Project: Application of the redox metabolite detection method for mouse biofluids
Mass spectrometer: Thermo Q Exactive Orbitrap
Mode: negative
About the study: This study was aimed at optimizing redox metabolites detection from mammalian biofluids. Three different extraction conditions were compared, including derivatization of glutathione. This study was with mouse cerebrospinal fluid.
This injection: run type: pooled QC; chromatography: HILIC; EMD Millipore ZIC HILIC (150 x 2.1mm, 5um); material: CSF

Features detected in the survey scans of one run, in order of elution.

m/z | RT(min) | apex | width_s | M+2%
259.987 | 12.25 | 9.4e4 | 5 | -
297.887 | 12.25 | 9.4e4 | 12 | -
110.992 | 12.25 | 6.3e4 | 26 | -
259.964 | 12.25 | 5.4e4 | 21 | -
364.996 | 12.25 | 4.8e4 | 11 | -
253.005 | 12.25 | 4.3e4 | 9 | -
362.998 | 12.25 | 4.1e4 | 3 | -
157.125 | 12.28 | 6.3e5 | 24 | -
129.021 | 12.28 | 5.7e5 | 13 | -
173.011 | 12.28 | 4.1e5 | 11 | 16
89.025 | 12.28 | 2.9e5 | 9 | -
100.986 | 12.28 | 2.3e5 | 24 | -
90.972 | 12.28 | 2.0e5 | 9 | -
76.971 | 12.28 | 1.9e5 | 9 | -
128.998 | 12.28 | 1.8e5 | 9 | -
101.062 | 12.28 | 1.4e5 | 9 | -
93.035 | 12.28 | 1.2e5 | 48 | -
432.132 | 12.30 | 3.9e4 | 12 | -
85.030 | 12.32 | 1.1e5 | 59 | -
295.889 | 12.32 | 1.0e5 | 21 | -
260.996 | 12.32 | 5.1e4 | 12 | -
175.036 | 12.36 | 6.9e5 | 9 | -
197.981 | 12.36 | 4.0e5 | 9 | -
175.038 | 12.36 | 3.3e5 | 9 | -
394.951 | 12.36 | 1.8e5 | 4 | -
395.002 | 12.36 | 1.5e5 | 9 | -
199.001 | 12.36 | 7.5e4 | 283 | -
153.994 | 12.36 | 7.4e4 | 7 | -
128.037 | 12.43 | 2.3e5 | 13 | -
90.972 | 12.43 | 2.2e5 | 9 | -
115.005 | 12.47 | 6.5e5 | 9 | -
129.021 | 12.47 | 5.1e5 | 22 | -
351.060 | 12.47 | 4.8e5 | 4 | -
257.984 | 12.47 | 4.4e5 | 4 | -
165.042 | 12.47 | 3.4e5 | 24 | -
173.011 | 12.47 | 2.9e5 | 9 | -
145.016 | 12.47 | 2.6e5 | 48 | -
147.032 | 12.47 | 2.5e5 | 13 | -
571.003 | 12.47 | 2.2e5 | 6 | -
100.987 | 12.47 | 2.1e5 | 26 | -
426.941 | 12.47 | 2.0e5 | 4 | -
111.010 | 12.47 | 2.0e5 | 18 | -
117.021 | 12.47 | 1.4e5 | 13 | -
101.025 | 12.47 | 1.3e5 | 33 | -
367.055 | 12.47 | 1.2e5 | 4 | -
260.995 | 12.47 | 9.5e4 | 5 | -
332.066 | 12.47 | 9.2e4 | 6 | -
259.987 | 12.47 | 9.2e4 | 4 | -
279.001 | 12.47 | 8.1e4 | 7 | -
416.951 | 12.47 | 8.0e4 | 4 | -
364.994 | 12.47 | 7.7e4 | 4 | -
362.997 | 12.47 | 5.0e4 | 6 | -
275.016 | 12.47 | 4.9e4 | 6 | -
253.004 | 12.47 | 4.2e4 | 4 | -
95.981 | 12.50 | 1.2e5 | 26 | -
251.018 | 12.50 | 6.3e4 | 20 | -
254.018 | 12.50 | 5.8e4 | 21 | -
258.923 | 12.50 | 5.2e4 | 141 | -
188.022 | 12.50 | 4.3e4 | 46 | -
157.125 | 12.54 | 6.3e5 | 24 | -
115.005 | 12.54 | 2.3e5 | 18 | -
351.060 | 12.54 | 1.1e5 | 4 | -
180.960 | 12.54 | 8.3e4 | 139 | -
135.031 | 12.57 | 3.9e5 | 18 | -
89.025 | 12.57 | 2.9e5 | 11 | -
101.062 | 12.57 | 1.5e5 | 24 | -
94.994 | 12.57 | 8.2e4 | 61 | -
166.056 | 12.57 | 7.0e4 | 20 | -
128.000 | 12.57 | 4.4e4 | 63 | -
156.945 | 12.61 | 1.8e5 | 26 | -
172.027 | 12.61 | 5.1e4 | 31 | -
121.031 | 12.65 | 3.0e5 | 18 | -
216.017 | 12.65 | 1.8e5 | 26 | -
143.109 | 12.68 | 6.3e5 | 18 | -
185.113 | 12.68 | 1.4e5 | 106 | -
80.966 | 12.68 | 1.1e5 | 26 | -
140.980 | 12.68 | 9.7e4 | 53 | -
182.965 | 12.68 | 9.7e4 | 154 | -
94.979 | 12.68 | 7.3e4 | 9 | -
125.026 | 12.68 | 4.4e4 | 26 | -
128.037 | 12.72 | 2.3e5 | 13 | -
116.984 | 12.72 | 1.5e5 | 24 | -
105.020 | 12.72 | 1.2e5 | 48 | -
90.972 | 12.76 | 2.0e5 | 9 | -
76.971 | 12.76 | 1.9e5 | 9 | -
122.969 | 12.76 | 1.2e5 | 113 | -
306.990 | 12.79 | 5.5e5 | 6 | -
257.986 | 12.79 | 2.9e5 | 4 | -
351.063 | 12.79 | 2.5e5 | 7 | -
175.019 | 12.79 | 1.5e5 | 9 | -
177.031 | 12.79 | 1.3e5 | 11 | -
426.944 | 12.79 | 9.6e4 | 6 | -
259.989 | 12.79 | 8.4e4 | 6 | -
175.034 | 12.79 | 7.3e4 | 9 | -
367.058 | 12.79 | 6.2e4 | 6 | -
74.994 | 12.79 | 5.6e4 | 33 | -
364.997 | 12.79 | 4.5e4 | 6 | -
308.986 | 12.79 | 4.1e4 | 6 | -
135.946 | 12.79 | 4.0e4 | 182 | -
416.954 | 12.79 | 4.0e4 | 4 | -
